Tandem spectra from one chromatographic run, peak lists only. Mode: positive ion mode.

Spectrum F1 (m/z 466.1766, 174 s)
abundant at m/z 393.0874.
less abundant at m/z 128.9537, 214.1426, 337.0246, 449.1473.
low abundance at m/z 204.1803, 302.2197, 324.9423, 404.7449, 430.8170.

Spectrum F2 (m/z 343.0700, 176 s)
abundant at m/z 255.2019, 261.1068, 311.0529, 325.2971.
less abundant at m/z 181.1732, 197.1493, 211.0973, 213.1518, 281.2511, 283.1615.

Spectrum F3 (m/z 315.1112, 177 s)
abundant at m/z 128.9540, 146.0927, 187.1124, 219.0407, 233.1130, 241.0981, 255.1137, 269.2976, 283.0131, 283.1086.

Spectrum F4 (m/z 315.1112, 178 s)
abundant at m/z 187.1642, 233.0940, 255.1018, 269.1844, 279.1715, 283.0736, 297.1568.
less abundant at m/z 257.1580, 287.0949, 298.1763.

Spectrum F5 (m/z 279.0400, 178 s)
abundant at m/z 146.0639, 279.0402.
low abundance at m/z 120.9664, 134.1179, 149.0237, 174.1494, 219.1105.

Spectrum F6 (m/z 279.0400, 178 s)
abundant at m/z 146.0377, 205.0679.
less abundant at m/z 149.0034, 174.2100, 247.1425, 261.1728.
low abundance at m/z 134.1080, 219.0454, 221.1125, 233.2166.

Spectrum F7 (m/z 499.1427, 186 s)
abundant at m/z 245.0945, 387.0169, 443.0796.
less abundant at m/z 189.0316, 198.9927, 213.0085, 499.1422.
low abundance at m/z 331.0869, 387.1507.

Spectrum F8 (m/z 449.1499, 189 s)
abundant at m/z 337.0244, 393.0872.
less abundant at m/z 260.9928, 449.1471.
low abundance at m/z 147.1164.

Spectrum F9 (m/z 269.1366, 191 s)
abundant at m/z 251.1801.
less abundant at m/z 123.0026, 181.2219, 187.0707, 201.2529, 207.2261, 209.1921, 223.1472, 233.2604, 237.1211.

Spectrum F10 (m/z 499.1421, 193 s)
abundant at m/z 189.0315, 245.0943, 387.0167, 443.0793.
less abundant at m/z 198.9926, 499.1419.
low abundance at m/z 213.0084, 331.0864.

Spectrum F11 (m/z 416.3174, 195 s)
abundant at m/z 192.1231, 398.2495, 399.1181.
less abundant at m/z 326.1859, 330.8104, 339.2524, 356.0439, 357.1170, 358.2449, 381.2728.

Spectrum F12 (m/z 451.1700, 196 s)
abundant at m/z 331.1308, 377.0919, 387.1936, 395.1022, 433.1541.
less abundant at m/z 165.0314, 339.0398, 369.1825.
low abundance at m/z 231.0785, 321.0291.

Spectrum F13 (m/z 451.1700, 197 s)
abundant at m/z 387.1892, 395.0998, 433.1423.
low abundance at m/z 331.1130, 369.1094, 391.2305, 393.3607, 394.2633, 395.7689, 434.2083.

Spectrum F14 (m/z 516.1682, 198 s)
abundant at m/z 499.1875.
less abundant at m/z 401.2401, 442.2307, 456.1317, 456.9827, 458.0251, 459.1284, 460.1320, 481.1927, 498.4405.

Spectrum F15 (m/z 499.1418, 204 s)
abundant at m/z 189.0316, 245.0945, 387.0169, 443.0797.
less abundant at m/z 198.9928, 499.1422.
low abundance at m/z 213.0085.

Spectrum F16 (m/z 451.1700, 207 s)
abundant at m/z 331.1309, 377.0920, 387.1938, 395.1024, 433.1542, 451.1633.
less abundant at m/z 165.0314, 231.0786, 339.0399, 369.1832.

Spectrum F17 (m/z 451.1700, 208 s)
abundant at m/z 387.1731, 395.0758, 433.1188.
low abundance at m/z 331.1066, 369.2107, 377.1514, 391.1462, 393.1498, 394.2791, 433.7587.

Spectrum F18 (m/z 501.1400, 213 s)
abundant at m/z 189.0315, 245.0943, 389.0140, 445.0771.
less abundant at m/z 200.9894, 501.1343.
low abundance at m/z 215.0043, 246.0970, 388.0199, 444.0812.

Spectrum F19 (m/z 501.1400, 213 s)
abundant at m/z 444.9993.
less abundant at m/z 483.2889.
low abundance at m/z 369.2567, 371.1583, 441.2023, 443.3308, 445.7007, 456.8898, 465.2399, 484.2192.

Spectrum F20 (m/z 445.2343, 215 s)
abundant at m/z 192.2201, 385.0999, 401.1155, 409.1744, 427.2264, 428.2324, 429.1297.
less abundant at m/z 362.9029, 387.1617, 389.0680.

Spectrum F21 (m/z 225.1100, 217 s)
abundant at m/z 54.9954, 81.0998, 99.0568, 153.0738, 207.1294, 225.1087.
less abundant at m/z 97.0703, 109.1101, 125.0947, 165.1153.

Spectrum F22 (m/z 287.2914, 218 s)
abundant at m/z 147.0536, 269.1293.
less abundant at m/z 128.1325, 177.1185, 227.1142, 251.0954, 259.2397.
low abundance at m/z 201.0497, 202.0517, 241.1426.

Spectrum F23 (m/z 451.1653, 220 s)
abundant at m/z 387.2015, 395.0917, 433.1431.
low abundance at m/z 331.1606, 339.0904, 377.1328, 391.2376, 393.2062.

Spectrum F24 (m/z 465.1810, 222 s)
abundant at m/z 387.2091, 409.1764, 433.1664.
low abundance at m/z 331.1604, 377.1053, 387.8142, 408.3265, 433.8985, 447.2051.

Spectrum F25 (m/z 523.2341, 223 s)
abundant at m/z 463.1224, 465.2009, 505.3047, 506.2729.
less abundant at m/z 478.9813.
low abundance at m/z 351.1579, 409.4584, 467.2689, 477.3370, 481.1410.

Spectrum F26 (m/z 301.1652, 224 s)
abundant at m/z 241.1892, 255.1699, 259.0192, 273.2324, 283.1117, 284.1842.
less abundant at m/z 213.2104, 243.1229, 245.2418, 265.1790.

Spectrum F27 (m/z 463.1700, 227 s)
abundant at m/z 351.0400, 407.1029, 463.1659.
less abundant at m/z 275.0087.
low abundance at m/z 147.1172, 177.0317.

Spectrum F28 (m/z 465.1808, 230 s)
abundant at m/z 387.1935, 409.1352, 433.1465.
low abundance at m/z 331.1342, 377.1176, 387.8315, 408.2986, 433.8049.

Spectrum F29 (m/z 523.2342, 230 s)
abundant at m/z 465.1444.
less abundant at m/z 463.1853, 505.2985.
low abundance at m/z 271.0497, 301.1201, 379.0134, 491.4074, 504.3049, 506.3135, 517.0486.

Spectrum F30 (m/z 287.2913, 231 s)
abundant at m/z 147.0993, 287.2919.
less abundant at m/z 104.0708, 128.0823, 201.0554, 202.0587.
low abundance at m/z 105.0772, 135.0445.

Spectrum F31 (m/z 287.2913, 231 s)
abundant at m/z 147.0818.
less abundant at m/z 104.0887, 128.1044, 201.0391, 202.0986, 269.1719.
low abundance at m/z 105.1178, 129.0807, 227.1796.

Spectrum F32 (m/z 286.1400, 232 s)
abundant at m/z 201.0550, 286.1442.
less abundant at m/z 147.0990.
low abundance at m/z 104.0706, 112.0758, 128.0820, 135.0443, 146.0929, 173.0599.

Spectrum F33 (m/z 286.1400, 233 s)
abundant at m/z 147.1138, 201.0699.
low abundance at m/z 112.0990, 135.0813, 146.1408, 201.9472, 226.1987, 251.3128, 256.1710, 269.1647.

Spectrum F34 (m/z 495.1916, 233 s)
abundant at m/z 439.1197.
less abundant at m/z 369.1983.
low abundance at m/z 195.1036, 313.1416, 383.1004, 439.8515, 477.2809.

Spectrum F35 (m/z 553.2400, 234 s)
abundant at m/z 208.1546, 495.1902.
less abundant at m/z 195.0995, 205.1822, 251.1258, 369.1855, 409.1857, 439.1297, 472.3616.
low abundance at m/z 317.2025.

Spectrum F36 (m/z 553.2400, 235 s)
abundant at m/z 495.1780, 553.2413.
less abundant at m/z 465.1203, 493.2039, 535.2777.
low abundance at m/z 423.3204, 439.0694, 466.2360, 509.1371, 534.4315.

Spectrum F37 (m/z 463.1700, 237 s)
abundant at m/z 407.1028, 463.1674.
less abundant at m/z 275.0086, 351.0399.
low abundance at m/z 147.1172.

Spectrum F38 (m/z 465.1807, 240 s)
abundant at m/z 387.1462, 409.1055, 433.1197.
low abundance at m/z 331.0804, 377.0211, 408.3828, 434.0367.

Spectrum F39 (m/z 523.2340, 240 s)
abundant at m/z 465.1850, 505.9800.
less abundant at m/z 463.1258.
low abundance at m/z 265.1000, 393.2195, 421.3904, 425.1297, 461.3901, 479.3511, 517.3710.

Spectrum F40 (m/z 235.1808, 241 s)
abundant at m/z 86.1030.
less abundant at m/z 217.1109.
low abundance at m/z 123.0603, 163.0693, 175.2273, 177.1117, 179.1029, 189.2216, 193.1648, 207.1845.

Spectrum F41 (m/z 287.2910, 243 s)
abundant at m/z 147.0901.
less abundant at m/z 104.0564, 128.1156.
low abundance at m/z 105.1305.

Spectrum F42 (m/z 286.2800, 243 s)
abundant at m/z 147.0777.
less abundant at m/z 104.0788, 128.1586, 146.0919, 201.0071.
low abundance at m/z 105.1266, 148.0359.

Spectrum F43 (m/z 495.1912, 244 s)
abundant at m/z 439.1129, 495.1943.
less abundant at m/z 369.1559.
low abundance at m/z 195.0440, 313.0934, 383.0321, 440.1057.

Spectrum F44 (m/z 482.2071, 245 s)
abundant at m/z 465.1426.
less abundant at m/z 464.4791, 482.2086.
low abundance at m/z 421.4959, 422.3741, 423.1423, 424.2248, 425.0631, 463.4714, 465.7524.

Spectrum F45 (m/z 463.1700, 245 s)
abundant at m/z 407.1027, 463.1655.
less abundant at m/z 275.0085, 351.0399.

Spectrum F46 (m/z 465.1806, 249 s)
abundant at m/z 387.2226, 409.1279, 433.1589.
low abundance at m/z 331.1491, 369.2234, 377.1177, 408.2431, 465.1768.

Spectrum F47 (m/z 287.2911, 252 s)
abundant at m/z 147.1108, 287.2924.
low abundance at m/z 104.0581, 115.1425, 128.1221, 148.1622, 259.1747, 269.1495.

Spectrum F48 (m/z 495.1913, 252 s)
abundant at m/z 439.1008.
less abundant at m/z 369.1671.
low abundance at m/z 195.0020, 313.1815, 440.0933.

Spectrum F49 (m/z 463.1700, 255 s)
abundant at m/z 351.0399, 407.1027, 463.1656.
less abundant at m/z 275.0085.
low abundance at m/z 147.1172, 177.0313.

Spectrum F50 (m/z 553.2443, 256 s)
abundant at m/z 495.1560.
less abundant at m/z 465.1200, 493.1425, 535.3840.
low abundance at m/z 423.1941, 466.0948, 492.2844, 517.1258, 534.6403, 544.8911.

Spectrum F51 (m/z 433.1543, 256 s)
abundant at m/z 377.0802.
less abundant at m/z 321.0623.
low abundance at m/z 147.0417, 244.9897, 347.1129, 396.4147, 397.3205, 414.3468, 415.3275.

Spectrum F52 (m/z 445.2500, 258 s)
abundant at m/z 387.1570, 409.1592, 427.2567, 428.2737, 429.1690.
less abundant at m/z 313.2454, 357.2572, 385.3275, 401.1224, 434.0271.

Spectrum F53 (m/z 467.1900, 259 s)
abundant at m/z 333.1362, 389.1996, 435.1604, 467.1858.
less abundant at m/z 331.1324, 332.1347, 371.1891, 379.0973, 411.1229, 434.1561.

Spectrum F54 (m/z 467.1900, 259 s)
abundant at m/z 388.2312, 389.1982, 410.1541, 434.2220, 435.1562.
less abundant at m/z 387.2574, 409.0767, 411.1213, 433.2434.
low abundance at m/z 332.1696.

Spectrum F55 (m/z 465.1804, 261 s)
abundant at m/z 387.2208, 409.1629, 433.1710.
low abundance at m/z 331.1538, 377.1072, 408.2679, 433.8842.

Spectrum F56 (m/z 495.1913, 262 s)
abundant at m/z 439.1115.
less abundant at m/z 369.1691.
low abundance at m/z 195.0189, 313.1279, 383.0321, 439.9412.

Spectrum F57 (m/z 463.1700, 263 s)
abundant at m/z 407.1026, 463.1656.
less abundant at m/z 275.0085, 351.0398.

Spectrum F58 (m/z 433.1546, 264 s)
abundant at m/z 321.0293, 377.1147.
less abundant at m/z 347.0997.
low abundance at m/z 147.0477, 377.8542, 396.3485, 397.3165, 403.1335, 414.3129, 415.3460.

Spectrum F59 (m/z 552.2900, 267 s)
abundant at m/z 465.1676.
less abundant at m/z 491.3071, 492.4788, 534.3103.
low abundance at m/z 465.9689, 493.3114, 494.3616, 535.4349, 543.6406, 546.0685.

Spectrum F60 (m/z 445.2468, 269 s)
abundant at m/z 385.0645, 427.2151, 428.1324, 429.0993.
less abundant at m/z 313.3033, 333.1899, 367.3982, 387.0941, 409.3668, 426.4945.

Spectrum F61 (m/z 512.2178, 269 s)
abundant at m/z 467.1408, 495.2023.
less abundant at m/z 466.3459, 494.2833.
low abundance at m/z 382.1920, 452.5220, 465.2491, 477.2260, 484.4754, 506.1536.

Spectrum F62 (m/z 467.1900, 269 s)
abundant at m/z 332.1333, 333.1362, 379.0963, 389.1993, 435.1605, 467.1867.
less abundant at m/z 331.1281, 371.1888, 387.2013, 411.1241.

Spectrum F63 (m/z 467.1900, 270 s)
abundant at m/z 388.2254, 389.2024, 410.1345, 434.1985, 435.1540.
less abundant at m/z 387.2248, 409.1506, 411.1337, 433.3292.
low abundance at m/z 332.1524.

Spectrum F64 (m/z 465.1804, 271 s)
abundant at m/z 387.1423, 409.0927, 433.1225.
low abundance at m/z 331.1227, 369.2294, 377.1744, 387.7667.

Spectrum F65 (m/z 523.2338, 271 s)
abundant at m/z 465.1700.
low abundance at m/z 123.0141, 334.1287, 351.2633, 421.3403, 463.1928, 467.2007, 477.3541, 505.1601, 514.4343.

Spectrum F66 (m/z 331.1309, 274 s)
abundant at m/z 175.0266, 231.0175, 275.0402, 331.1277.
less abundant at m/z 83.0760, 227.0428.
low abundance at m/z 101.0563, 181.0876, 301.1299, 313.1627.

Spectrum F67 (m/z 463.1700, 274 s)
abundant at m/z 407.1011, 463.1646.
less abundant at m/z 275.0085, 351.0398, 406.1270.
low abundance at m/z 147.1170, 245.0941, 405.1236.

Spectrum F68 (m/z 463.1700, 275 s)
abundant at m/z 407.0904, 463.1659.
less abundant at m/z 406.2213.
low abundance at m/z 275.0246, 350.9462, 403.2567, 405.1196, 445.2577, 446.2311.

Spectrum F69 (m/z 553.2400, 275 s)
abundant at m/z 495.1905.
less abundant at m/z 157.9551, 266.0307, 300.1594, 369.1780, 428.3704, 439.1267, 489.7849, 529.4631, 553.2354.

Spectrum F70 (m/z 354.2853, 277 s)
abundant at m/z 103.0996, 175.0990, 337.2726.
less abundant at m/z 336.6654.

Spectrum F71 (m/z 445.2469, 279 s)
abundant at m/z 327.2653, 349.2538, 385.2900, 387.4776, 389.2367, 422.3624, 427.2369, 428.2462, 429.0405, 430.0631.

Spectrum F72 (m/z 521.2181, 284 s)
abundant at m/z 219.1746, 233.0939, 303.1665, 464.1697.
less abundant at m/z 134.1176, 170.0578, 234.0972, 412.8542, 420.0421, 465.1752.

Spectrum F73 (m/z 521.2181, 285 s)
abundant at m/z 303.1336, 461.0303, 463.1351, 464.1686, 465.1506, 476.9722, 485.1761, 503.2226, 504.2980.
less abundant at m/z 502.4669.

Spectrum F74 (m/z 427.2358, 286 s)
abundant at m/z 185.0771, 269.2674, 297.1930, 315.2151, 367.1163, 409.2043, 410.2799.
less abundant at m/z 295.1593, 369.2591, 383.0149.

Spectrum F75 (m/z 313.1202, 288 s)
abundant at m/z 83.0908, 138.0886, 175.0284, 257.0633.
less abundant at m/z 139.0854, 153.1667, 227.0581, 295.1768.
low abundance at m/z 231.1239, 267.1595.

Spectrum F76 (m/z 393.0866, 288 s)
abundant at m/z 337.0173.
low abundance at m/z 182.0607, 333.0680, 375.1983.

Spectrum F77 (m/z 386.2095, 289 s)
abundant at m/z 369.2308.
less abundant at m/z 351.3038, 368.2209.
low abundance at m/z 295.7301, 297.9677, 312.2929, 326.2742, 327.1608, 341.2273, 342.1309.

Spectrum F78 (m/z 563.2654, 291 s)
abundant at m/z 521.1237, 546.1191.
less abundant at m/z 488.1606.
low abundance at m/z 395.1060, 401.9077, 463.1666, 520.1429.

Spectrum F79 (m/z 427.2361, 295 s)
abundant at m/z 185.1526, 269.2045, 295.1818, 297.1579, 315.3036, 367.0690, 369.2655, 409.1508, 410.2935.
less abundant at m/z 339.1754.

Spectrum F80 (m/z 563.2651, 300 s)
abundant at m/z 507.1223.
less abundant at m/z 503.2238, 505.2238, 545.1657.
low abundance at m/z 463.3261, 491.3074, 504.3123, 527.1988, 546.2345, 554.4686.

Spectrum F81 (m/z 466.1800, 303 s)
abundant at m/z 104.1070, 184.0736, 393.0870.
less abundant at m/z 448.2831.
low abundance at m/z 258.1107, 283.2275, 331.1314, 337.0244, 433.1550, 449.1498.

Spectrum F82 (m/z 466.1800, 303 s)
abundant at m/z 184.0312, 448.3967, 449.1581.
less abundant at m/z 104.0858.
low abundance at m/z 433.2115, 449.9262.

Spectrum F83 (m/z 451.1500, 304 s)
abundant at m/z 260.9929, 261.9965, 331.1311, 377.0924, 387.1940, 395.1024, 433.1545.
less abundant at m/z 165.0315, 262.9972, 394.0895.

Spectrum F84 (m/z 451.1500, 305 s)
abundant at m/z 387.2151, 394.1886, 395.1055, 433.1880.
less abundant at m/z 393.1626.
low abundance at m/z 331.1665, 337.0898, 338.0821, 339.0478, 377.1036.

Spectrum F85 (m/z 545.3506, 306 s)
abundant at m/z 489.1479, 527.3958, 536.1292, 545.3542.
less abundant at m/z 299.2075, 369.3186, 432.8089, 487.2136, 488.0689, 528.3616.

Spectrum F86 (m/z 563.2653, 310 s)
abundant at m/z 503.1948, 507.2459, 545.3032.
less abundant at m/z 501.4126, 504.2082, 505.2559, 519.2556, 527.1870, 528.3543, 544.2594.

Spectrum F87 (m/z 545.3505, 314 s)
abundant at m/z 305.2954, 536.2266, 536.9969.
less abundant at m/z 245.1069, 459.9144, 485.0765, 487.3236, 499.4859, 527.0555, 528.2892.

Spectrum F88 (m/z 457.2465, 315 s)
abundant at m/z 156.1387, 213.0085.
less abundant at m/z 157.1420, 189.0314, 250.9860, 401.0310.
low abundance at m/z 98.0958, 107.9655, 210.8337, 331.0875.

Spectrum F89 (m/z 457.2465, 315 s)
abundant at m/z 156.1117, 212.9965, 369.2507, 397.1452, 399.2175, 401.0960, 413.2394, 439.1583, 440.2595.
less abundant at m/z 325.1835.

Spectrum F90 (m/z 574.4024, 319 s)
abundant at m/z 556.3856, 557.2554, 564.6924, 565.5469.
less abundant at m/z 184.0877, 514.3499, 515.3115, 516.3288, 527.1923, 539.2742.

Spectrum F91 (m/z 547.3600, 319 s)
abundant at m/z 487.3043, 529.2922, 530.3646.
less abundant at m/z 246.9863, 421.2845, 459.2570, 488.2975, 489.2316, 503.2344, 538.4816.

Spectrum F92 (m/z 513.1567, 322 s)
abundant at m/z 213.0085, 457.0956.
less abundant at m/z 245.0945, 401.0327, 513.1584.
low abundance at m/z 177.0317, 189.0317, 259.1100, 331.0868.

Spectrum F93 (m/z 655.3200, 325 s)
abundant at m/z 369.1836, 543.1920, 599.2549, 655.3177.
less abundant at m/z 313.1209.
low abundance at m/z 181.0264, 283.1099, 339.1725, 487.1291.

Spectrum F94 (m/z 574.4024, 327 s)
abundant at m/z 539.2659, 556.3029, 557.3276, 565.4071.
less abundant at m/z 300.2448, 321.9453, 514.2341, 515.1537, 516.2695, 566.3618.

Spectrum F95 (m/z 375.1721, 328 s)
abundant at m/z 263.0474, 319.1100, 375.1732.

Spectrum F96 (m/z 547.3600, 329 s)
abundant at m/z 487.3021, 529.2784, 530.3779, 538.1847.
less abundant at m/z 431.1344, 488.3224, 489.2170, 501.2600, 503.2411, 504.4005.

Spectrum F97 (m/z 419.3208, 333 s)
abundant at m/z 162.1110, 163.1171, 191.0901, 192.0961, 209.1227.
less abundant at m/z 190.0840, 373.3162.
low abundance at m/z 133.0844, 134.0907, 372.3100.

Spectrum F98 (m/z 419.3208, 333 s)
abundant at m/z 209.1495, 401.3431.
less abundant at m/z 163.1775, 191.1650, 192.1725, 372.3848, 373.3394, 400.3994.
low abundance at m/z 162.1876, 190.1817.

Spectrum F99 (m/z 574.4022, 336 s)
abundant at m/z 556.4152, 557.3651.
less abundant at m/z 401.8782, 487.5125, 511.1526, 514.2298, 516.2443, 529.3495, 539.3331, 555.4976.

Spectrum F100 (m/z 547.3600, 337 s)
abundant at m/z 487.3007, 488.3547, 529.3524, 530.3511, 538.2652.
less abundant at m/z 431.3259, 465.2490, 486.5922, 512.4840, 515.4548.

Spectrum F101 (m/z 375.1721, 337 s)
abundant at m/z 263.0474, 319.1101, 375.1732.

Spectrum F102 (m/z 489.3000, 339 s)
abundant at m/z 376.1766, 377.1789.
less abundant at m/z 320.1132, 321.1166, 375.1740, 432.2437, 433.2422.
low abundance at m/z 161.1979, 234.9256, 319.1123.

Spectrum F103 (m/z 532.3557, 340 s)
abundant at m/z 375.1727, 431.2351, 487.2981.
less abundant at m/z 532.3520.
low abundance at m/z 319.1100.

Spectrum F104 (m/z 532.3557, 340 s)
abundant at m/z 431.2059, 487.2856.
less abundant at m/z 486.6517.
low abundance at m/z 375.1607, 488.0272, 515.2755.

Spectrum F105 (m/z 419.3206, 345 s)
abundant at m/z 162.1107, 163.1170, 191.0898, 192.0960, 209.1225.
less abundant at m/z 190.0839, 373.3152.
low abundance at m/z 133.0843, 134.0905, 208.1160.

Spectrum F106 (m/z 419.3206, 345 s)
abundant at m/z 209.1307, 401.3358.
less abundant at m/z 191.0774, 192.1340, 208.1602, 372.3573, 373.3437, 400.3595.
low abundance at m/z 163.0969, 402.3478.

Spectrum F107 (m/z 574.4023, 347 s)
abundant at m/z 556.4871, 557.4202.
less abundant at m/z 451.3116, 452.5144, 487.2812, 513.7419, 514.4255, 515.2175, 529.3279, 539.3414.

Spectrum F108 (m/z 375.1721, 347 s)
abundant at m/z 263.0475, 319.1101, 375.1732.

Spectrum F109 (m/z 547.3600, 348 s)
abundant at m/z 487.2282, 529.3205, 530.3710, 538.1893, 538.8777.
less abundant at m/z 475.0302, 488.3914.
low abundance at m/z 475.8351, 489.3574, 528.4377.

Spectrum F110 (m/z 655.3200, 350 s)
abundant at m/z 369.1834, 543.1915, 599.2546, 655.3171.
less abundant at m/z 313.1205.
low abundance at m/z 181.0263, 283.1098, 339.1730, 487.1285.

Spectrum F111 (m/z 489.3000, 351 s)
abundant at m/z 376.1760, 377.1786.
less abundant at m/z 319.1092, 320.1129, 321.1153, 375.1755, 433.2423.
low abundance at m/z 299.7640, 432.2390, 435.4065.

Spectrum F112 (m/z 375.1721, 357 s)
abundant at m/z 263.0474, 319.1100, 375.1731.

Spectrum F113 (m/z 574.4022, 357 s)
abundant at m/z 487.2498, 498.4318, 510.2160, 515.3591, 519.2214, 525.3080, 539.3702, 556.2942, 557.3627, 565.4791.

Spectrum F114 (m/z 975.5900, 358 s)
abundant at m/z 375.1725, 376.1764, 377.1785, 431.2351, 432.2383.
less abundant at m/z 319.1114, 320.1129, 433.2421.
low abundance at m/z 263.0419, 488.3044.

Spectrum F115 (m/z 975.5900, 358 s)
abundant at m/z 375.1573, 376.1327, 431.2065, 432.2040, 487.2665, 488.2954, 489.2756.
less abundant at m/z 319.0845, 377.1389, 433.2015.

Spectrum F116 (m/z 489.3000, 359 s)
abundant at m/z 376.1767, 377.1788.
less abundant at m/z 149.1463, 169.8686, 288.8855, 321.1170, 355.1278, 431.2217, 433.2393, 465.1479.

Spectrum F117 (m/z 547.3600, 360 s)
abundant at m/z 487.2769, 488.3052, 529.3621, 530.4280.
less abundant at m/z 355.2873, 489.2273, 516.5759, 538.5988.
low abundance at m/z 432.3890, 537.8760.

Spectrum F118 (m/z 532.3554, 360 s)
abundant at m/z 431.1999, 487.2737.
less abundant at m/z 515.3936.
low abundance at m/z 375.2108, 514.7662.

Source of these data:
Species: Homo sapiens
Instrument: LTQ Velos ETD
Run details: material: cerebrospinal fluid; method: LC-MS/MS lipidomics, positive mode; clinical group: reference population, no known metabolic disease
Project: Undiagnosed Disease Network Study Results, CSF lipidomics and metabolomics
